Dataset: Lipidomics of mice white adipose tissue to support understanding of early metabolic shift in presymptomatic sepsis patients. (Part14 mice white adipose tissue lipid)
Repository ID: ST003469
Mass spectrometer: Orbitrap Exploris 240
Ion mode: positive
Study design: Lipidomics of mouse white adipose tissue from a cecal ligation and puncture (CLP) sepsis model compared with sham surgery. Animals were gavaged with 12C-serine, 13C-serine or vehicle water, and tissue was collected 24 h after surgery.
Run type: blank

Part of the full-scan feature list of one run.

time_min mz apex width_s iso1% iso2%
18.36 604.456 7.6e4 34 - -
18.36 551.346 5.5e4 4 - -
18.36 595.372 5.5e4 11 - -
18.36 251.000 5.1e4 21 - -
18.36 406.389 4.8e4 54 - -
18.38 615.455 7.5e4 31 - -
18.38 543.842 6.8e4 91 - -
18.38 587.868 5.3e4 4 - -
18.39 898.668 8.5e4 59 - -
18.39 855.971 5.9e4 11 - -
18.39 652.412 5.2e4 7 - -
18.39 789.482 4.8e4 15 - -
18.39 804.087 4.7e4 5 - -
18.39 646.738 4.7e4 4 - -
18.40 682.515 8.0e4 14 - -
18.40 840.625 7.9e4 33 - -
18.40 1014.752 6.8e4 46 - -
18.40 549.918 6.1e4 17 - -
18.40 586.417 4.7e4 7 - -
18.41 775.067 6.1e4 8 - -
18.41 1080.796 5.6e4 14 - -
18.41 614.410 5.2e4 7 - -
18.42 510.400 7.7e4 247 - -
18.42 792.574 7.5e4 7 66 -
18.42 835.618 7.4e4 23 - -
18.42 823.604 7.0e4 13 - -
18.42 786.576 6.5e4 17 - -
18.42 569.419 6.1e4 14 - -
18.42 529.414 6.1e4 7 - -
18.42 402.358 5.9e4 95 - -
18.43 765.061 7.1e4 4 - -
18.43 639.659 6.8e4 119 - -
18.43 749.549 6.2e4 14 - -
18.43 842.615 5.2e4 5 - -
18.43 611.628 5.2e4 33 - -
18.43 1041.634 4.8e4 4 - -
18.44 775.690 6.9e4 16 - -
18.44 956.709 6.3e4 15 - -
18.44 849.628 5.3e4 4 - -
18.44 743.680 5.2e4 5 - -
18.44 734.527 4.7e4 5 - -
18.44 573.441 4.7e4 5 - -
18.45 850.623 7.4e4 7 - -
18.45 735.539 7.3e4 7 - -
18.45 779.577 5.8e4 5 - -
18.45 953.376 5.3e4 9 - -
18.45 601.472 5.2e4 28 - -
18.45 601.374 5.1e4 14 - -
18.46 757.556 6.9e4 19 - -
18.46 491.309 5.5e4 5 - -
18.46 714.527 5.3e4 10 - -
18.47 1090.740 8.4e4 116 - -
18.47 710.520 8.4e4 14 - -
18.47 799.590 7.7e4 11 - -
18.47 494.442 7.5e4 175 - -
18.47 585.476 5.7e4 13 - -
18.47 769.564 4.8e4 5 - -
18.49 760.224 8.6e4 32 - -
18.49 796.581 6.1e4 17 - -
18.49 1008.731 6.1e4 10 - -
18.49 631.393 5.9e4 8 - -
18.50 459.362 2.0e5 155 - -
18.50 817.276 1.1e5 43 - -
18.50 830.611 6.6e4 5 - -
18.50 808.593 5.7e4 10 - -
18.50 1159.355 5.6e4 4 - -
18.51 790.589 1.3e5 38 - -
18.51 847.618 7.3e4 5 - -
18.51 673.494 6.5e4 8 - -
18.51 674.504 5.5e4 11 - -
18.51 691.507 5.4e4 5 - -
18.51 226.180 4.7e4 14 - -
18.52 578.939 6.7e4 15 - -
18.52 953.041 5.4e4 12 - -
18.52 658.476 5.0e4 12 - -
18.53 710.395 1.8e5 218 - -
18.53 514.395 1.5e5 457 - -
18.53 801.588 9.7e4 7 - -
18.53 744.653 7.4e4 41 - -
18.53 788.578 6.6e4 5 - -
18.53 861.632 5.9e4 12 - -
18.53 909.555 5.4e4 54 - -
18.53 878.645 4.9e4 7 - -
18.54 488.396 6.8e4 62 - -
18.54 767.563 6.3e4 4 - -
18.54 617.385 5.7e4 5 - -
18.54 891.647 5.4e4 5 - -
18.54 1077.767 5.2e4 7 - -
18.54 1021.701 4.7e4 16 - -
18.55 718.531 8.6e4 35 - -
18.55 927.689 6.6e4 30 - -
18.55 820.602 6.6e4 18 - -
18.55 482.369 5.2e4 16 - -
18.55 1068.646 5.2e4 13 - -
18.55 573.441 5.0e4 3 - -
18.56 832.609 8.5e4 5 - -
18.56 615.455 5.8e4 7 - -
18.56 1072.794 5.6e4 20 - -
18.56 756.557 5.3e4 7 - -
18.57 753.561 9.9e4 87 - -
